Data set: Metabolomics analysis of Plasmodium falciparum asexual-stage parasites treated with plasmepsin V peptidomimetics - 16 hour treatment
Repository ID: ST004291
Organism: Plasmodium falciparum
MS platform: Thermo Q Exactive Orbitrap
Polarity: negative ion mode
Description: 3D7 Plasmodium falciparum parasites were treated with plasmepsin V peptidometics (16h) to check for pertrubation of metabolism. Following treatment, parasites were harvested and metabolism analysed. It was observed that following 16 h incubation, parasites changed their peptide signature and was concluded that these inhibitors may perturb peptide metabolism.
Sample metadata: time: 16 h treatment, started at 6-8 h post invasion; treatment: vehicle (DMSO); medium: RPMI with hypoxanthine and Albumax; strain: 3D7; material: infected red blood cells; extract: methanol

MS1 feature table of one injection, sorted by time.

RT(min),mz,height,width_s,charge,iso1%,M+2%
11.43,116.929,1.7e5,164,-,-,-
11.44,336.897,1.0e5,83,-,-,-
11.46,215.104,1.0e5,20,-,-,-
11.51,462.869,1.1e5,87,-,-,-
11.51,758.757,5.9e4,53,-,-,-
11.54,196.109,2.2e5,15,1,12,-
11.54,364.874,6.4e4,41,-,-,-
11.54,508.837,4.5e4,26,-,-,-
11.56,302.074,6.1e4,17,-,-,-
11.57,163.061,1.2e5,21,-,-,-
11.57,137.036,1.1e5,15,-,-,-
11.57,303.909,4.7e4,21,-,-,-
11.57,93.046,4.7e4,14,-,-,-
11.59,109.041,5.2e4,13,-,-,-
11.59,280.092,4.6e4,17,-,-,-
11.62,450.842,6.3e4,4,-,-,-
11.64,189.088,7.5e4,15,-,-,-
11.64,355.873,5.8e4,42,-,-,-
11.65,222.099,2.5e5,15,1,8,-
11.67,350.103,6.7e4,14,-,-,-
11.67,357.088,4.5e4,45,-,-,-
11.69,167.058,1.1e5,186,-,-,-
11.69,170.997,8.9e4,137,-,-,-
11.69,100.040,5.8e4,16,-,-,-
11.72,378.134,4.8e4,14,-,-,-
11.77,397.861,6.1e4,40,-,-,-
11.77,408.855,5.1e4,21,-,-,-
11.80,224.166,8.2e4,174,-,-,-
11.80,589.913,6.4e4,66,-,-,-
11.83,101.024,7.6e4,41,-,-,-
11.85,220.083,2.0e5,38,-,-,-
11.86,119.035,1.8e5,38,-,-,-
11.86,128.072,1.3e5,15,-,-,-
11.86,291.896,7.2e4,38,-,-,-
11.86,210.081,5.2e4,50,-,-,-
11.88,417.858,5.6e4,44,-,-,-
11.90,344.878,7.2e4,46,-,-,-
11.90,126.905,6.2e4,19,-,-,-
11.91,253.087,5.9e4,17,-,-,-
11.93,254.068,9.9e4,18,-,-,-
11.93,283.079,4.9e4,23,-,-,-
11.95,629.905,5.1e4,60,-,-,-
11.96,100.040,7.7e4,21,-,-,-
11.98,168.050,9.1e4,185,-,-,-
11.99,201.125,1.6e5,15,1,12,-
12.01,105.019,9.9e4,17,-,-,-
12.03,611.957,7.1e4,68,-,-,-
12.04,311.892,6.0e4,41,-,-,-
12.06,129.020,8.9e4,31,-,-,-
12.07,200.056,1.2e5,31,-,-,-
12.07,156.064,1.2e5,15,-,-,-
12.07,179.045,5.2e4,22,-,-,-
12.09,483.947,7.8e4,70,-,-,-
12.09,539.929,6.5e4,14,-,-,-
12.11,245.114,8.6e4,12,-,-,-
12.11,209.067,7.3e4,14,-,-,-
12.11,589.974,4.8e4,35,-,-,-
12.12,417.976,9.2e4,67,-,-,-
12.12,169.012,4.6e4,16,-,-,-
12.16,87.009,2.6e5,28,-,-,-
12.16,199.023,1.0e5,28,-,-,-
12.17,224.057,1.4e5,15,1,14,-
12.19,115.004,5.7e4,32,-,-,-
12.19,629.380,4.8e4,23,-,-,-
12.22,139.040,6.8e4,14,-,-,-
12.25,198.039,1.4e5,19,-,-,-
12.27,533.254,4.6e4,34,-,-,-
12.29,643.879,1.0e5,18,1,19,-
12.29,325.144,6.7e4,18,-,-,-
12.30,325.985,2.1e5,14,1,9,-
12.30,577.905,1.2e5,17,-,-,-
12.30,222.039,8.9e4,19,-,-,-
12.30,128.035,7.3e4,38,-,-,-
12.30,566.393,7.0e4,17,1,37,-
12.32,431.949,2.3e5,16,1,12,-
12.32,251.102,2.1e5,12,1,14,-
12.32,471.942,2.0e5,15,-,-,-
12.32,365.977,1.8e5,14,-,-,-
12.32,154.049,1.5e5,16,-,-,-
12.32,409.968,5.6e4,15,-,-,-
12.33,537.913,2.0e5,16,-,-,-
12.33,515.932,5.7e4,14,-,-,-
12.43,505.992,5.3e4,69,-,-,-
12.45,342.077,1.2e5,15,1,19,-
12.46,111.020,1.3e5,15,-,-,-
12.46,260.114,1.0e5,13,1,9,-
12.48,356.001,4.9e4,37,-,-,-
12.50,500.820,5.6e4,60,-,-,-
12.50,117.019,4.8e4,14,-,-,-
12.50,344.878,4.6e4,16,-,-,-
12.53,312.011,1.9e5,100,1,10,-
12.53,253.087,1.6e5,15,1,13,-
12.53,377.983,1.4e5,72,1,7,-
12.53,394.851,6.8e4,22,-,-,-
12.55,290.030,1.4e5,91,-,-,-
12.55,328.879,8.0e4,61,-,-,-
12.58,572.081,5.6e4,13,-,-,-
12.59,245.043,8.8e4,16,-,-,-
12.59,407.423,6.3e4,11,-,-,-
12.61,374.437,5.8e4,21,-,-,-
12.61,246.981,5.3e4,17,-,-,-
12.61,312.953,4.8e4,15,-,-,-
12.63,559.934,5.7e4,23,-,-,-
12.64,220.119,7.7e4,14,-,-,-
12.64,354.441,6.9e4,18,-,-,-
12.64,225.000,4.5e4,14,-,-,-
12.66,101.024,8.2e4,17,-,-,-
12.66,625.907,5.1e4,23,-,-,-
12.66,158.119,4.5e4,16,-,-,-
12.68,151.061,1.7e5,17,-,-,-
12.68,222.099,1.6e5,15,1,6,-
12.68,519.942,1.4e5,23,-,-,-
12.69,453.970,1.9e5,21,1,14,-
12.69,119.050,6.2e4,96,-,-,-
12.69,472.089,5.5e4,14,-,-,-
12.73,199.001,4.8e4,13,-,-,-
12.74,405.105,1.4e5,13,-,-,-
12.74,391.996,7.1e4,18,-,-,-
12.74,263.013,6.6e4,16,-,-,-
12.76,639.016,4.9e4,16,-,-,-
12.77,631.394,1.3e5,26,-,-,-
12.77,383.122,1.3e5,12,1,27,-
12.77,679.505,8.6e4,136,-,-,-
12.77,96.970,7.4e4,65,-,-,-
12.77,467.079,6.5e4,13,1,29,-
12.77,263.038,4.9e4,26,-,-,-
12.77,404.095,4.7e4,13,-,-,-
12.79,161.046,1.6e5,34,-,-,-
12.79,741.504,1.2e5,104,-,-,-
12.79,427.087,1.0e5,12,1,23,-
12.79,632.402,9.4e4,16,-,-,-
12.79,533.050,8.5e4,15,1,25,-
12.79,573.044,5.5e4,16,-,-,-
12.79,258.015,5.0e4,20,-,-,-
12.79,382.112,4.6e4,12,-,-,-
12.81,241.031,1.2e5,27,-,-,-
12.81,309.017,7.3e4,19,-,-,-
12.81,413.137,7.3e4,15,-,-,-
12.81,391.155,6.6e4,17,-,-,-
12.81,363.980,5.1e4,18,-,-,-
12.82,323.987,5.8e4,21,-,-,-
12.86,569.266,1.0e5,93,-,-,-
12.86,469.944,5.0e4,12,-,-,-
12.86,218.023,4.5e4,18,-,-,-
12.89,429.951,5.4e4,19,-,-,-
12.89,663.339,5.2e4,16,-,-,-
12.90,272.976,9.5e4,13,-,-,-
12.92,232.984,1.4e5,13,-,-,-
12.92,338.948,7.2e4,15,-,-,-
12.92,364.119,6.6e4,25,-,-,-
12.97,224.916,4.8e4,81,-,-,-
12.99,236.078,1.3e5,14,-,-,-
12.99,87.009,1.3e5,27,-,-,-
13.00,307.003,8.5e4,27,-,-,-
13.02,629.378,6.9e4,26,-,-,-
13.04,222.915,1.4e5,39,-,-,-
13.04,176.057,5.7e4,12,-,-,-
13.07,440.017,5.7e4,14,-,-,-
13.07,500.822,4.6e4,28,-,-,-
13.07,366.079,4.5e4,14,-,-,-
13.08,312.070,2.6e5,13,1,11,-
13.08,288.120,1.3e5,13,1,14,-
13.08,334.052,9.7e4,14,1,10,-
13.08,418.035,9.0e4,12,-,-,-
13.10,263.077,6.2e4,16,-,-,-
13.12,164.039,1.4e5,4,-,-,-
13.12,281.088,1.1e5,15,-,-,-
13.12,382.136,9.9e4,16,1,20,-
13.12,243.049,8.7e4,16,-,-,-
13.12,262.907,6.8e4,60,-,-,-
13.13,227.079,5.9e4,17,-,-,-
13.15,352.082,8.2e4,15,1,21,-
13.15,456.834,4.8e4,26,-,-,-
13.15,227.167,4.6e4,95,-,-,-
13.17,272.019,7.4e4,83,-,-,-
13.18,156.943,1.6e5,57,-,-,-
13.18,416.842,1.4e5,27,-,-,-
13.20,350.870,1.5e5,30,-,-,-
13.20,516.332,6.6e4,100,-,-,-
13.22,294.180,7.0e4,168,-,-,-
13.22,206.911,5.2e4,29,-,-,-
13.22,333.050,5.0e4,13,-,-,-
13.22,531.255,4.6e4,97,-,-,-
13.23,310.878,2.5e5,30,-,-,-
13.23,288.897,6.6e4,26,-,-,-
13.23,172.958,5.1e4,55,-,-,-
13.25,175.073,8.8e4,19,-,-,-
13.25,344.853,4.9e4,17,-,-,-
13.25,113.025,4.7e4,21,-,-,-
13.27,432.817,7.1e4,20,-,-,-
13.27,351.060,6.3e4,14,-,-,-
13.27,90.971,5.8e4,72,-,-,-
13.28,143.035,8.6e4,26,-,-,-
13.30,138.942,2.2e5,35,-,-,-
13.30,139.040,1.1e5,16,-,-,-
13.30,89.024,6.5e4,35,-,-,-
13.30,366.844,6.3e4,20,-,-,-
13.30,238.889,6.2e4,18,-,-,-
13.31,260.880,1.2e5,24,-,-,-
13.31,369.041,5.0e4,16,-,-,-
13.31,327.986,4.7e4,26,-,-,-
13.33,245.078,6.3e4,16,-,-,-
13.33,430.013,5.5e4,13,-,-,-
13.33,511.958,4.9e4,14,-,-,-
13.33,228.099,4.5e4,15,-,-,-
13.35,390.020,1.6e5,14,1,15,-
13.35,200.942,1.2e5,28,-,-,-
13.35,275.075,8.1e4,13,-,-,-
13.35,495.984,4.9e4,15,-,-,-
13.36,326.852,9.9e4,23,-,-,-
13.36,405.994,7.8e4,13,1,11,-
13.38,340.059,8.6e4,17,1,11,-
13.38,156.952,7.9e4,27,-,-,-
13.38,467.995,4.8e4,13,-,-,-
13.40,220.888,2.0e5,27,-,-,-
13.40,134.048,9.6e4,15,-,-,-
13.40,173.046,4.6e4,38,-,-,-
13.41,617.356,6.4e4,20,1,51,-
13.41,158.535,5.2e4,15,-,-,-
13.43,166.023,2.1e5,78,-,-,-
13.43,384.012,1.6e5,13,1,13,-
13.43,746.059,5.6e4,13,-,-,-
13.43,172.917,5.0e4,26,-,-,-
13.43,706.067,4.8e4,13,-,-,-
13.45,182.931,1.2e5,32,-,-,-
13.45,266.011,6.2e4,23,-,-,-
13.45,248.033,4.8e4,13,-,-,-
13.46,1009.169,5.6e4,10,1,24,-
13.48,762.035,6.9e4,12,1,19,-
13.48,260.071,6.9e4,16,-,-,-
13.48,215.033,6.1e4,16,-,-,-
13.48,824.035,6.0e4,13,1,16,-
13.49,724.080,1.8e5,14,1,30,-
13.49,125.900,1.4e5,198,-,-,-
13.49,873.193,5.5e4,13,1,45,-
13.51,700.060,2.5e5,13,1,32,13
13.51,123.902,2.1e5,262,-,-,-
13.51,647.389,8.6e4,9,1,46,-
13.51,756.027,8.5e4,12,1,51,-
13.53,740.052,2.5e5,12,1,26,16
13.53,562.036,2.2e5,13,1,19,-
13.53,284.268,5.0e4,13,-,-,-
13.54,578.010,2.5e5,12,1,20,-
13.54,993.660,5.9e4,7,2,66,-
13.54,778.009,5.4e4,10,-,-,-
13.56,211.002,2.8e5,15,-,-,-
13.56,94.981,2.7e5,24,-,-,-
13.56,324.992,7.5e4,9,-,-,-
13.57,195.032,1.4e5,21,-,-,-
13.57,243.047,1.0e5,12,-,-,-
13.57,882.140,7.9e4,9,1,41,-
13.57,233.007,7.0e4,12,-,-,-
13.57,211.084,6.1e4,14,-,-,-
13.57,340.967,5.8e4,12,-,-,-
13.57,866.166,5.6e4,9,-,-,-
13.59,392.160,4.8e4,6,-,-,-
13.61,259.020,1.8e5,12,-,-,-
13.61,363.151,7.5e4,10,-,-,-
13.61,758.021,5.6e4,7,-,-,-
13.61,154.916,4.9e4,18,-,-,-
13.62,844.185,1.9e5,12,1,41,-
13.62,276.986,1.6e5,10,-,-,-
13.62,720.063,1.5e5,12,1,31,-
13.62,261.012,7.3e4,8,-,-,-
13.62,196.900,6.0e4,11,-,-,-
13.62,274.994,5.5e4,8,-,-,-
13.62,435.136,5.4e4,16,-,-,-
13.64,224.057,2.3e5,18,1,13,-
13.64,181.089,8.5e4,14,-,-,-
13.64,181.100,7.5e4,18,-,-,-
13.64,94.925,6.4e4,3,-,-,-
13.64,118.958,5.9e4,24,-,-,-
13.64,181.050,5.0e4,18,-,-,-
13.65,292.961,8.8e4,10,-,-,-
13.65,231.099,7.4e4,22,-,-,-
13.65,212.874,6.1e4,8,-,-,-
13.65,576.031,6.0e4,10,-,-,-
13.65,278.984,5.9e4,10,-,-,-
13.67,736.035,1.4e5,12,-,-,-
13.67,163.061,1.3e5,17,-,-,-
13.67,378.134,1.1e5,14,-,-,-
13.67,181.055,7.2e4,12,-,-,-
13.67,738.033,6.2e4,11,-,-,-
13.67,918.114,5.3e4,7,-,-,-
13.67,214.867,4.9e4,7,-,-,-
13.67,270.981,4.6e4,8,-,-,-
13.69,92.928,2.4e5,5,-,-,-
13.69,253.010,1.3e5,11,-,-,-
13.69,241.028,1.3e5,10,-,-,-
13.69,257.002,9.9e4,11,-,-,-
13.69,488.237,7.3e4,15,-,-,-
13.69,330.935,7.2e4,4,-,-,-
13.69,296.990,5.2e4,7,-,-,-
13.70,312.964,1.0e5,9,-,-,-
13.70,328.938,8.1e4,8,-,-,-
13.70,230.841,5.2e4,9,-,-,-
13.70,294.958,4.6e4,6,-,-,-
13.70,232.837,4.6e4,7,-,-,-
13.72,197.808,2.5e5,15,-,-,-
13.72,268.984,1.5e5,11,-,-,-
13.72,199.805,1.3e5,35,-,-,-
13.72,314.960,9.2e4,8,-,-,-
13.72,195.075,8.2e4,21,-,-,-
13.72,388.894,5.8e4,5,-,-,-
13.72,371.137,5.6e4,11,-,-,-
13.72,386.896,5.5e4,6,-,-,-
13.72,118.952,5.1e4,8,-,-,-
13.73,94.925,2.2e5,6,-,-,-
13.73,385.116,8.1e4,7,-,-,-
13.73,391.110,7.5e4,12,-,-,-
13.73,152.884,6.1e4,12,-,-,-
13.75,399.128,2.0e5,9,-,-,-
13.75,195.070,1.5e5,21,-,-,-
13.75,195.082,1.4e5,20,-,-,-
13.75,195.017,1.4e5,13,-,-,-
13.75,135.895,9.5e4,11,-,-,-
13.75,195.037,8.3e4,21,-,-,-
13.75,401.125,7.5e4,8,-,-,-
13.75,103.999,7.4e4,13,-,-,-
13.75,286.772,6.3e4,8,-,-,-
13.75,487.422,5.2e4,8,-,-,-
13.75,282.779,5.1e4,4,-,-,-
13.76,292.978,2.1e5,10,-,-,-
13.76,348.940,1.7e5,9,-,-,-
13.76,350.938,1.5e5,9,-,-,-
13.76,171.007,9.1e4,17,-,-,-
13.76,149.009,8.8e4,21,-,-,-
13.76,352.934,6.9e4,8,-,-,-
13.76,150.887,5.2e4,8,-,-,-
13.76,92.933,4.9e4,9,-,-,-
13.76,282.066,4.7e4,20,-,-,-
13.78,290.981,2.7e5,12,-,-,-
13.78,318.096,2.3e5,17,-,-,-
13.78,366.911,2.1e5,9,-,-,-
13.78,305.045,2.1e5,20,-,-,-
13.78,364.914,1.9e5,10,-,-,-
13.78,195.086,9.7e4,10,-,-,-
13.78,487.233,8.2e4,32,-,-,-
13.78,224.820,7.1e4,9,-,-,-
13.78,347.120,6.8e4,13,-,-,-
13.78,242.080,6.3e4,10,-,-,-
13.78,284.776,6.2e4,9,-,-,-
13.78,422.872,6.1e4,8,-,-,-
13.78,438.846,5.5e4,10,-,-,-
13.78,426.868,5.4e4,8,-,-,-
13.80,424.869,9.4e4,9,-,-,-
13.80,219.081,9.4e4,6,-,-,-
13.80,219.005,8.4e4,11,-,-,-
13.80,89.024,7.1e4,9,-,-,-
13.80,196.064,6.3e4,24,-,-,-
13.80,294.976,5.2e4,11,-,-,-
13.80,219.017,5.1e4,9,-,-,-
13.80,189.052,5.0e4,8,-,-,-
13.81,168.858,1.6e5,17,-,-,-
13.81,195.021,1.6e5,5,-,-,-
13.81,219.009,1.6e5,8,-,-,-
13.81,96.958,1.4e5,4,-,-,-
13.81,219.087,1.2e5,11,-,-,-
13.81,265.033,9.8e4,11,-,-,-
13.81,219.068,9.7e4,11,-,-,-
13.81,219.024,8.4e4,9,-,-,-
13.81,181.045,8.3e4,6,-,-,-
13.81,368.909,8.1e4,10,-,-,-
13.81,219.074,8.0e4,10,-,-,-
13.81,98.955,5.1e4,6,-,-,-
13.83,242.790,2.0e5,14,-,-,-
13.83,300.749,1.9e5,13,-,-,-
13.83,292.073,1.4e5,14,-,-,-
13.83,226.817,9.3e4,14,-,-,-
13.83,440.844,8.1e4,10,-,-,-
13.83,227.201,5.4e4,10,-,-,-
13.84,248.055,1.8e5,19,-,-,-
13.84,471.105,1.7e5,16,-,-,-
13.84,166.861,1.5e5,18,-,-,-
13.84,302.746,1.4e5,14,-,-,-
13.84,298.752,1.1e5,13,-,-,-
13.84,430.043,8.3e4,13,-,-,-
13.84,360.705,4.8e4,8,-,-,-
13.86,189.088,1.5e5,16,-,-,-
13.86,209.067,1.0e5,20,-,-,-
13.86,374.682,1.0e5,13,-,-,-
13.86,320.718,1.0e5,17,-,-,-
13.86,319.990,9.3e4,13,-,-,-
13.86,228.064,8.9e4,15,-,-,-
13.86,448.615,5.5e4,8,-,-,-
13.86,334.072,4.8e4,17,-,-,-
13.88,316.723,2.7e5,16,-,-,-
13.88,240.794,1.3e5,14,-,-,-
13.88,390.656,1.0e5,15,-,-,-
13.88,96.982,1.0e5,14,-,-,-
13.88,412.031,6.7e4,9,-,-,-
13.88,304.744,6.5e4,6,-,-,-
13.88,321.987,6.3e4,9,-,-,-
13.88,395.919,4.7e4,15,-,-,-
13.89,182.835,2.8e5,16,-,-,-
13.89,260.762,2.0e5,14,-,-,-
13.89,314.726,1.7e5,13,-,-,-
13.89,507.082,1.3e5,12,-,-,-
13.89,186.829,1.3e5,17,-,-,-
13.89,376.679,8.4e4,14,-,-,-
